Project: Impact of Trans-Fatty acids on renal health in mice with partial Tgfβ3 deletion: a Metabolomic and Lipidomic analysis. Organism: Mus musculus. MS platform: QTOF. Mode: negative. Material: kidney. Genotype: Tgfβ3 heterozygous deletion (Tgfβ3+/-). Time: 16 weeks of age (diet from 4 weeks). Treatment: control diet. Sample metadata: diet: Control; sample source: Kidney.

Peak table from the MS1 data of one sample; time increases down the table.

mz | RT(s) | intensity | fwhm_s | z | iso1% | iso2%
494.899 | 1365 | 1.1e3 | 13 | - | - | -
1265.979 | 1365 | 1.0e3 | 142 | - | - | -
712.948 | 1366 | 3.6e3 | 49 | - | - | -
254.987 | 1366 | 2.9e3 | 103 | - | - | -
600.969 | 1366 | 2.8e3 | 435 | - | - | -
120.991 | 1366 | 1.4e3 | 110 | - | - | -
450.978 | 1366 | 9.8e2 | 118 | - | - | -
233.941 | 1366 | 9.5e2 | 11 | - | - | -
662.952 | 1367 | 4.1e3 | 45 | 1 | 21 | -
695.959 | 1367 | 3.7e3 | 480 | 1 | 35 | -
794.621 | 1367 | 3.5e3 | 12 | 1 | 60 | -
462.966 | 1367 | 3.4e3 | 71 | - | - | -
812.941 | 1367 | 2.5e3 | 106 | - | - | -
404.979 | 1367 | 1.2e3 | 152 | - | - | -
286.974 | 1367 | 1.2e3 | 20 | - | - | -
678.961 | 1367 | 1.2e3 | 396 | - | - | -
598.853 | 1367 | 9.9e2 | 36 | - | - | -
340.204 | 1367 | 9.7e2 | 17 | - | - | -
562.960 | 1368 | 4.1e3 | 52 | - | - | -
762.945 | 1368 | 3.4e3 | 46 | - | - | -
474.977 | 1368 | 1.5e3 | 127 | - | - | -
674.959 | 1368 | 1.4e3 | 185 | - | - | -
318.980 | 1368 | 1.1e3 | 133 | - | - | -
542.967 | 1369 | 2.8e3 | 210 | - | - | -
1012.928 | 1369 | 1.4e3 | 67 | - | - | -
624.964 | 1369 | 1.4e3 | 179 | - | - | -
250.145 | 1369 | 1.2e3 | 40 | - | - | -
726.963 | 1369 | 1.2e3 | 295 | - | - | -
308.980 | 1369 | 1.1e3 | 65 | - | - | -
473.285 | 1369 | 1.0e3 | 49 | - | - | -
1062.925 | 1369 | 9.5e2 | 45 | - | - | -
135.904 | 1370 | 2.5e3 | 9 | - | - | -
622.958 | 1370 | 2.1e3 | 242 | - | - | -
236.977 | 1370 | 2.0e3 | 29 | - | - | -
578.968 | 1370 | 1.5e3 | 222 | - | - | -
229.916 | 1370 | 1.2e3 | 16 | - | - | -
378.981 | 1371 | 2.7e3 | 191 | - | - | -
592.965 | 1371 | 2.2e3 | 142 | - | - | -
372.974 | 1371 | 1.6e3 | 100 | - | - | -
282.989 | 1371 | 9.5e2 | 29 | - | - | -
631.963 | 1372 | 3.6e3 | 483 | - | - | -
550.973 | 1372 | 2.3e3 | 253 | - | - | -
724.955 | 1372 | 1.4e3 | 162 | - | - | -
172.869 | 1372 | 9.9e2 | 36 | - | - | -
890.950 | 1373 | 2.0e3 | 204 | - | - | -
522.966 | 1373 | 1.7e3 | 211 | - | - | -
231.932 | 1373 | 1.6e3 | 173 | - | - | -
478.974 | 1373 | 1.5e3 | 417 | - | - | -
574.969 | 1373 | 1.4e3 | 147 | - | - | -
704.977 | 1373 | 1.2e3 | 492 | - | - | -
676.966 | 1373 | 1.1e3 | 158 | - | - | -
654.981 | 1373 | 1.1e3 | 237 | - | - | -
545.969 | 1374 | 1.6e3 | 229 | - | - | -
103.950 | 1374 | 9.9e2 | 6 | - | - | -
421.840 | 1374 | 9.7e2 | 8 | - | - | -
745.955 | 1375 | 4.2e3 | 510 | - | - | -
722.951 | 1375 | 2.0e3 | 210 | - | - | -
672.955 | 1376 | 2.2e3 | 154 | - | - | -
728.958 | 1376 | 1.1e3 | 186 | - | - | -
572.962 | 1377 | 1.9e3 | 173 | - | - | -
290.932 | 1377 | 9.5e2 | 21 | - | - | -
296.990 | 1378 | 2.1e3 | 70 | - | - | -
796.960 | 1378 | 1.5e3 | 282 | - | - | -
180.915 | 1378 | 1.3e3 | 10 | - | - | -
472.968 | 1379 | 1.8e3 | 148 | - | - | -
135.911 | 1379 | 1.6e3 | 39 | - | - | -
650.965 | 1380 | 2.8e3 | 505 | - | - | -
262.860 | 1380 | 1.8e3 | 340 | - | - | -
339.988 | 1380 | 1.0e3 | 12 | - | - | -
196.921 | 1380 | 9.4e2 | 9 | - | - | -
172.991 | 1381 | 3.4e3 | 123 | - | - | -
642.961 | 1381 | 1.4e3 | 394 | - | - | -
680.058 | 1381 | 9.7e2 | 29 | - | - | -
266.151 | 1382 | 1.0e3 | 35 | - | - | -
1024.930 | 1382 | 9.5e2 | 13 | - | - | -
422.971 | 1383 | 1.7e3 | 146 | - | - | -
754.974 | 1383 | 1.2e3 | 557 | - | - | -
595.966 | 1384 | 2.6e3 | 168 | - | - | -
86.977 | 1384 | 1.2e3 | 72 | - | - | -
158.000 | 1384 | 1.1e3 | 36 | - | - | -
160.988 | 1385 | 2.8e3 | 33 | - | - | -
406.862 | 1385 | 1.5e3 | 694 | - | - | -
95.952 | 1385 | 1.2e3 | 82 | - | - | -
147.011 | 1385 | 1.1e3 | 160 | - | - | -
160.976 | 1386 | 2.1e3 | 5 | - | - | -
117.936 | 1386 | 1.0e3 | 28 | - | - | -
374.986 | 1386 | 9.6e2 | 6 | - | - | -
822.945 | 1387 | 1.8e3 | 446 | - | - | -
110.978 | 1388 | 3.3e3 | 397 | - | - | -
200.986 | 1388 | 1.3e3 | 140 | - | - | -
263.869 | 1388 | 1.1e3 | 83 | - | - | -
312.984 | 1388 | 1.1e3 | 26 | - | - | -
352.855 | 1389 | 3.7e3 | 703 | - | - | -
692.958 | 1390 | 1.2e3 | 251 | - | - | -
385.981 | 1390 | 1.1e3 | 82 | - | - | -
428.977 | 1391 | 2.0e3 | 189 | - | - | -
990.943 | 1392 | 1.5e3 | 669 | - | - | -
116.986 | 1392 | 1.3e3 | 8 | - | - | -
264.999 | 1392 | 1.2e3 | 122 | - | - | -
188.944 | 1394 | 9.8e2 | 4 | - | - | -
103.950 | 1396 | 9.5e2 | 21 | - | - | -
1215.981 | 1396 | 9.5e2 | 74 | - | - | -
322.889 | 1397 | 1.4e3 | 64 | - | - | -
203.941 | 1398 | 1.3e3 | 112 | - | - | -
178.951 | 1398 | 1.1e3 | 72 | - | - | -
538.961 | 1398 | 9.4e2 | 21 | - | - | -
354.978 | 1399 | 1.1e3 | 7 | - | - | -
854.968 | 1399 | 1.1e3 | 650 | - | - | -
143.937 | 1399 | 1.1e3 | 58 | - | - | -
606.038 | 1399 | 1.1e3 | 64 | - | - | -
219.967 | 1399 | 1.1e3 | 95 | - | - | -
700.962 | 1400 | 2.7e3 | 430 | - | - | -
310.962 | 1400 | 9.9e2 | 30 | - | - | -
681.960 | 1401 | 3.3e3 | 507 | - | - | -
160.976 | 1401 | 2.2e3 | 10 | - | - | -
341.109 | 1401 | 1.5e3 | 464 | - | - | -
152.901 | 1401 | 1.1e3 | 55 | - | - | -
424.983 | 1401 | 1.0e3 | 33 | - | - | -
137.900 | 1401 | 9.8e2 | 21 | - | - | -
180.904 | 1402 | 1.8e3 | 21 | - | - | -
374.956 | 1405 | 1.0e3 | 31 | - | - | -
254.934 | 1407 | 1.5e3 | 76 | - | - | -
330.897 | 1407 | 1.0e3 | 40 | - | - | -
118.980 | 1408 | 1.4e3 | 141 | - | - | -
299.934 | 1409 | 1.3e3 | 101 | - | - | -
233.941 | 1409 | 9.4e2 | 7 | - | - | -
322.889 | 1410 | 1.4e3 | 43 | - | - | -
443.831 | 1410 | 1.3e3 | 721 | - | - | -
219.962 | 1410 | 1.1e3 | 12 | - | - | -
188.932 | 1412 | 1.2e3 | 19 | - | - | -
116.987 | 1413 | 1.3e3 | 36 | - | - | -
94.919 | 1413 | 1.2e3 | 178 | - | - | -
211.918 | 1415 | 1.8e3 | 558 | - | - | -
328.903 | 1415 | 1.4e3 | 304 | - | - | -
135.911 | 1416 | 1.6e3 | 6 | - | - | -
86.954 | 1417 | 1.6e3 | 126 | - | - | -
644.850 | 1418 | 1.0e3 | 60 | - | - | -
256.894 | 1421 | 9.8e2 | 34 | - | - | -
192.930 | 1422 | 1.8e3 | 347 | - | - | -
330.897 | 1422 | 1.1e3 | 76 | - | - | -
182.898 | 1423 | 1.0e3 | 66 | - | - | -
650.866 | 1424 | 1.3e3 | 184 | - | - | -
204.956 | 1426 | 1.4e3 | 14 | - | - | -
384.935 | 1428 | 2.4e3 | 280 | - | - | -
660.823 | 1429 | 1.1e3 | 183 | - | - | -
274.992 | 1430 | 1.0e3 | 14 | - | - | -
290.935 | 1430 | 9.6e2 | 22 | - | - | -
164.928 | 1431 | 2.7e3 | 612 | - | - | -
152.902 | 1431 | 1.1e3 | 60 | - | - | -
371.901 | 1431 | 1.1e3 | 68 | - | - | -
99.945 | 1432 | 1.7e3 | 409 | - | - | -
520.909 | 1433 | 1.6e3 | 423 | - | - | -
306.916 | 1433 | 1.2e3 | 211 | - | - | -
452.922 | 1434 | 1.8e3 | 260 | - | - | -
228.964 | 1434 | 1.1e3 | 24 | - | - | -
365.889 | 1436 | 1.1e3 | 145 | - | - | -
166.924 | 1438 | 1.4e3 | 459 | - | - | -
131.969 | 1438 | 1.1e3 | 46 | - | - | -
288.936 | 1439 | 3.4e3 | 627 | - | - | -
135.902 | 1439 | 2.3e3 | 17 | - | - | -
135.911 | 1439 | 1.7e3 | 17 | - | - | -
582.879 | 1439 | 1.5e3 | 179 | - | - | -
439.889 | 1439 | 1.2e3 | 242 | - | - | -
117.936 | 1439 | 9.5e2 | 22 | - | - | -
194.924 | 1440 | 2.0e3 | 385 | - | - | -
324.887 | 1440 | 1.1e3 | 159 | - | - | -
191.948 | 1441 | 2.5e3 | 559 | - | - | -
530.866 | 1441 | 1.1e3 | 218 | - | - | -
263.868 | 1441 | 1.0e3 | 20 | - | - | -
1144.925 | 1442 | 2.3e3 | 225 | - | - | -
1047.937 | 1442 | 1.1e3 | 883 | - | - | -
514.893 | 1444 | 1.6e3 | 365 | - | - | -
136.863 | 1445 | 1.3e3 | 141 | - | - | -
254.930 | 1445 | 1.0e3 | 17 | - | - | -
806.976 | 1445 | 9.9e2 | 140 | - | - | -
393.172 | 1447 | 1.7e3 | 281 | - | - | -
147.940 | 1447 | 1.2e3 | 176 | - | - | -
322.889 | 1448 | 1.4e3 | 58 | - | - | -
233.942 | 1448 | 1.0e3 | 10 | - | - | -
129.938 | 1450 | 1.1e3 | 55 | - | - | -
98.939 | 1451 | 1.7e3 | 492 | - | - | -
178.951 | 1451 | 1.4e3 | 19 | - | - | -
148.917 | 1452 | 9.6e2 | 46 | - | - | -
116.986 | 1453 | 1.6e3 | 37 | - | - | -
750.958 | 1454 | 2.5e3 | 490 | - | - | -
145.896 | 1454 | 1.8e3 | 373 | - | - | -
294.953 | 1455 | 1.9e3 | 353 | - | - | -
310.931 | 1456 | 3.9e3 | 331 | - | - | -
160.976 | 1456 | 2.4e3 | 101 | - | - | -
588.896 | 1456 | 1.5e3 | 212 | - | - | -
180.913 | 1458 | 1.4e3 | 24 | - | - | -
396.892 | 1459 | 1.4e3 | 362 | - | - | -
362.942 | 1461 | 1.8e3 | 312 | - | - | -
96.939 | 1462 | 1.2e3 | 83 | - | - | -
134.960 | 1463 | 9.6e2 | 61 | - | - | -
173.909 | 1464 | 9.6e2 | 35 | - | - | -
289.936 | 1465 | 1.3e3 | 467 | - | - | -
103.950 | 1465 | 1.1e3 | 68 | - | - | -
165.938 | 1466 | 1.0e3 | 53 | - | - | -
157.931 | 1468 | 1.1e3 | 42 | - | - | -
316.948 | 1469 | 3.9e3 | 301 | - | - | -
180.901 | 1469 | 2.0e3 | 38 | - | - | -
188.947 | 1469 | 1.6e3 | 84 | - | - | -
598.852 | 1469 | 1.2e3 | 162 | - | - | -
233.942 | 1469 | 1.1e3 | 9 | - | - | -
92.921 | 1470 | 3.5e3 | 677 | - | - | -
148.901 | 1470 | 1.7e3 | 334 | - | - | -
95.953 | 1471 | 1.0e3 | 46 | - | - | -
236.929 | 1471 | 1.0e3 | 98 | - | - | -
207.920 | 1471 | 9.4e2 | 38 | - | - | -
268.897 | 1472 | 9.9e2 | 11 | - | - | -
274.992 | 1472 | 9.9e2 | 35 | - | - | -
254.928 | 1473 | 1.0e3 | 12 | - | - | -
904.964 | 1474 | 1.3e3 | 674 | - | - | -
163.978 | 1475 | 9.5e2 | 67 | - | - | -
324.991 | 1476 | 1.0e3 | 14 | - | - | -
462.879 | 1477 | 1.3e3 | 303 | - | - | -
256.894 | 1477 | 1.2e3 | 63 | - | - | -
219.967 | 1477 | 1.0e3 | 13 | - | - | -
178.952 | 1479 | 1.4e3 | 38 | - | - | -
203.941 | 1479 | 1.2e3 | 4 | - | - | -
119.946 | 1480 | 1.0e3 | 23 | - | - | -
524.849 | 1481 | 1.1e3 | 336 | - | - | -
373.954 | 1482 | 1.5e3 | 14 | - | - | -
299.934 | 1483 | 9.4e2 | 12 | - | - | -
233.946 | 1484 | 1.1e3 | 14 | - | - | -
254.933 | 1484 | 1.1e3 | 30 | - | - | -
328.955 | 1484 | 1.0e3 | 11 | - | - | -
188.944 | 1486 | 1.2e3 | 9 | - | - | -
163.926 | 1487 | 1.4e3 | 525 | - | - | -
222.949 | 1487 | 1.1e3 | 178 | - | - | -
696.967 | 1487 | 1.1e3 | 83 | - | - | -
93.999 | 1487 | 1.0e3 | 8 | - | - | -
728.958 | 1487 | 9.6e2 | 156 | - | - | -
151.897 | 1488 | 1.1e3 | 41 | - | - | -
776.960 | 1489 | 1.1e3 | 216 | - | - | -
199.899 | 1489 | 9.8e2 | 6 | - | - | -
182.897 | 1489 | 9.6e2 | 7 | - | - | -
654.979 | 1490 | 1.1e3 | 65 | - | - | -
824.948 | 1492 | 1.3e3 | 416 | - | - | -
656.884 | 1492 | 1.2e3 | 273 | - | - | -
666.838 | 1492 | 1.1e3 | 174 | - | - | -
135.903 | 1493 | 2.8e3 | 135 | - | - | -
446.905 | 1493 | 2.0e3 | 309 | - | - | -
456.862 | 1493 | 1.3e3 | 488 | - | - | -
931.943 | 1493 | 1.1e3 | 596 | - | - | -
236.978 | 1494 | 1.4e3 | 50 | - | - | -
398.886 | 1494 | 1.3e3 | 131 | - | - | -
676.967 | 1494 | 9.5e2 | 98 | - | - | -
135.911 | 1495 | 2.2e3 | 19 | - | - | -
440.889 | 1495 | 1.5e3 | 376 | - | - | -
954.961 | 1495 | 1.2e3 | 192 | - | - | -
374.985 | 1495 | 1.1e3 | 15 | - | - | -
139.005 | 1495 | 9.8e2 | 48 | - | - | -
426.969 | 1496 | 2.0e3 | 321 | - | - | -
129.938 | 1496 | 1.2e3 | 27 | - | - | -
924.940 | 1496 | 1.1e3 | 392 | - | - | -
404.979 | 1496 | 9.5e2 | 50 | - | - | -
186.934 | 1497 | 2.2e3 | 687 | - | - | -
203.941 | 1501 | 1.3e3 | 25 | - | - | -
137.900 | 1501 | 9.8e2 | 24 | - | - | -
488.830 | 1501 | 9.5e2 | 116 | - | - | -
116.986 | 1503 | 1.4e3 | 22 | - | - | -
233.942 | 1503 | 1.4e3 | 27 | - | - | -
373.954 | 1503 | 1.2e3 | 15 | - | - | -
143.937 | 1503 | 1.1e3 | 24 | - | - | -
187.943 | 1504 | 1.5e3 | 187 | - | - | -
236.980 | 1504 | 1.1e3 | 4 | - | - | -
178.953 | 1505 | 1.1e3 | 48 | - | - | -
290.934 | 1505 | 9.9e2 | 79 | - | - | -
398.884 | 1508 | 1.2e3 | 28 | - | - | -
182.897 | 1508 | 1.0e3 | 22 | - | - | -
177.957 | 1509 | 2.0e3 | 506 | - | - | -
896.954 | 1509 | 1.1e3 | 317 | - | - | -
135.903 | 1510 | 2.7e3 | 19 | - | - | -
162.839 | 1510 | 1.7e3 | 448 | - | - | -
372.901 | 1510 | 1.3e3 | 292 | - | - | -
974.936 | 1510 | 1.1e3 | 483 | - | - | -
246.937 | 1510 | 9.6e2 | 32 | - | - | -
995.938 | 1511 | 2.9e3 | 825 | - | - | -
165.938 | 1511 | 1.1e3 | 79 | - | - | -
330.897 | 1511 | 1.1e3 | 52 | - | - | -
152.902 | 1511 | 1.1e3 | 62 | - | - | -
236.978 | 1512 | 1.6e3 | 17 | - | - | -
424.982 | 1512 | 1.1e3 | 137 | - | - | -
157.931 | 1512 | 9.6e2 | 67 | - | - | -
160.989 | 1513 | 3.3e3 | 184 | - | - | -
912.935 | 1513 | 1.9e3 | 20 | - | - | -
188.948 | 1513 | 1.7e3 | 118 | - | - | -
362.971 | 1513 | 1.2e3 | 42 | - | - | -
494.900 | 1513 | 1.0e3 | 21 | - | - | -
378.918 | 1514 | 3.6e3 | 323 | - | - | -
226.966 | 1514 | 3.5e3 | 402 | 1 | 27 | 19
862.938 | 1514 | 2.0e3 | 87 | - | - | -
94.919 | 1514 | 1.7e3 | 44 | - | - | -
114.949 | 1514 | 1.7e3 | 28 | - | - | -
387.878 | 1514 | 9.5e2 | 55 | - | - | -
235.999 | 1515 | 1.5e3 | 592 | - | - | -
742.957 | 1516 | 1.2e3 | 192 | - | - | -
374.985 | 1516 | 9.9e2 | 13 | - | - | -
644.851 | 1517 | 1.1e3 | 203 | - | - | -
444.902 | 1517 | 1.0e3 | 8 | - | - | -
233.946 | 1518 | 1.3e3 | 23 | - | - | -
576.863 | 1518 | 1.1e3 | 248 | - | - | -
96.939 | 1519 | 1.0e3 | 21 | - | - | -
488.968 | 1519 | 1.0e3 | 55 | - | - | -
420.842 | 1520 | 2.4e3 | 711 | - | - | -
143.937 | 1521 | 1.0e3 | 24 | - | - | -
135.911 | 1523 | 2.0e3 | 9 | - | - | -
950.945 | 1523 | 1.5e3 | 729 | - | - | -
508.876 | 1523 | 1.3e3 | 321 | - | - | -
373.953 | 1523 | 1.2e3 | 9 | - | - | -
152.901 | 1523 | 1.1e3 | 76 | - | - | -
159.894 | 1524 | 3.5e3 | 318 | - | - | -
68.996 | 1524 | 1.5e3 | 173 | - | - | -
199.900 | 1525 | 1.1e3 | 44 | - | - | -
216.967 | 1527 | 1.3e3 | 172 | - | - | -
458.001 | 1527 | 9.8e2 | 13 | - | - | -
371.901 | 1527 | 9.7e2 | 49 | - | - | -
322.888 | 1528 | 1.4e3 | 39 | - | - | -
94.981 | 1528 | 1.1e3 | 71 | - | - | -
95.952 | 1528 | 9.5e2 | 20 | - | - | -
488.829 | 1529 | 1.2e3 | 80 | - | - | -
224.996 | 1530 | 1.9e3 | 200 | - | - | -
105.013 | 1530 | 1.1e3 | 46 | - | - | -
375.844 | 1530 | 1.1e3 | 220 | - | - | -
290.984 | 1530 | 1.0e3 | 67 | - | - | -
337.205 | 1531 | 1.4e3 | 277 | - | - | -
724.954 | 1531 | 1.2e3 | 393 | - | - | -
191.931 | 1532 | 1.1e3 | 7 | - | - | -
576.973 | 1532 | 1.0e3 | 142 | - | - | -
126.936 | 1533 | 2.0e3 | 141 | - | - | -
143.961 | 1533 | 9.4e2 | 47 | - | - | -
731.956 | 1534 | 2.7e3 | 653 | - | - | -
256.893 | 1534 | 9.6e2 | 10 | - | - | -
180.903 | 1535 | 2.2e3 | 16 | - | - | -
962.932 | 1535 | 1.6e3 | 111 | - | - | -
774.951 | 1535 | 1.5e3 | 433 | - | - | -
188.932 | 1535 | 1.3e3 | 28 | - | - | -
250.145 | 1535 | 1.2e3 | 143 | - | - | -
624.962 | 1535 | 1.2e3 | 157 | - | - | -
137.905 | 1535 | 1.1e3 | 23 | - | - | -
1112.921 | 1535 | 9.7e2 | 22 | - | - | -
126.881 | 1536 | 3.5e3 | 489 | - | - | -
874.944 | 1536 | 1.3e3 | 360 | - | - | -
131.968 | 1536 | 1.1e3 | 39 | - | - | -
249.978 | 1537 | 4.1e3 | 719 | - | - | -
1062.924 | 1537 | 1.1e3 | 136 | - | - | -
800.955 | 1538 | 2.4e3 | 398 | - | - | -
324.888 | 1538 | 1.0e3 | 13 | - | - | -
291.884 | 1538 | 9.4e2 | 9 | - | - | -
473.285 | 1539 | 1.4e3 | 126 | - | - | -
266.151 | 1539 | 1.2e3 | 283 | - | - | -
233.944 | 1539 | 1.1e3 | 29 | - | - | -
89.025 | 1539 | 1.0e3 | 17 | - | - | -
626.969 | 1539 | 1.0e3 | 128 | - | - | -
151.897 | 1542 | 1.1e3 | 42 | - | - | -
398.886 | 1542 | 9.9e2 | 67 | - | - | -
160.985 | 1543 | 3.0e3 | 8 | - | - | -
116.986 | 1543 | 1.6e3 | 26 | - | - | -
274.992 | 1543 | 1.3e3 | 86 | - | - | -
328.955 | 1545 | 9.7e2 | 9 | - | - | -
209.927 | 1546 | 1.3e3 | 314 | - | - | -
248.937 | 1546 | 1.2e3 | 9 | - | - | -
324.991 | 1546 | 1.0e3 | 114 | - | - | -
204.942 | 1548 | 2.9e3 | 292 | - | - | -
213.015 | 1548 | 9.7e2 | 34 | - | - | -
200.941 | 1549 | 1.3e3 | 339 | - | - | -
373.954 | 1549 | 1.2e3 | 11 | - | - | -
270.980 | 1551 | 1.3e3 | 156 | - | - | -
322.887 | 1552 | 1.2e3 | 8 | - | - | -
137.905 | 1552 | 1.0e3 | 16 | - | - | -
135.902 | 1553 | 3.0e3 | 142 | - | - | -
474.976 | 1553 | 1.2e3 | 286 | - | - | -
217.952 | 1553 | 1.2e3 | 147 | - | - | -
118.943 | 1553 | 1.0e3 | 79 | - | - | -
846.957 | 1555 | 1.3e3 | 448 | - | - | -
269.131 | 1555 | 1.1e3 | 159 | - | - | -
322.893 | 1555 | 9.8e2 | 8 | - | - | -
510.979 | 1555 | 9.8e2 | 54 | - | - | -
160.976 | 1556 | 2.4e3 | 27 | - | - | -
129.937 | 1556 | 1.2e3 | 50 | - | - | -
236.929 | 1556 | 9.5e2 | 17 | - | - | -
374.986 | 1557 | 1.1e3 | 9 | - | - | -
308.980 | 1557 | 9.5e2 | 48 | - | - | -
362.971 | 1558 | 1.4e3 | 46 | - | - | -
103.977 | 1558 | 1.1e3 | 79 | - | - | -
1112.920 | 1558 | 1.0e3 | 16 | - | - | -
365.889 | 1558 | 1.0e3 | 20 | - | - | -
598.852 | 1558 | 9.9e2 | 72 | - | - | -
200.986 | 1559 | 1.0e3 | 98 | - | - | -
340.203 | 1559 | 9.7e2 | 59 | - | - | -
86.977 | 1560 | 1.5e3 | 192 | - | - | -
143.936 | 1560 | 1.2e3 | 51 | - | - | -
804.971 | 1560 | 1.2e3 | 552 | - | - | -
1000.942 | 1560 | 1.1e3 | 589 | - | - | -
116.987 | 1561 | 1.4e3 | 7 | - | - | -
188.933 | 1561 | 1.2e3 | 17 | - | - | -
826.956 | 1561 | 9.4e2 | 64 | - | - | -
95.953 | 1562 | 1.1e3 | 49 | - | - | -
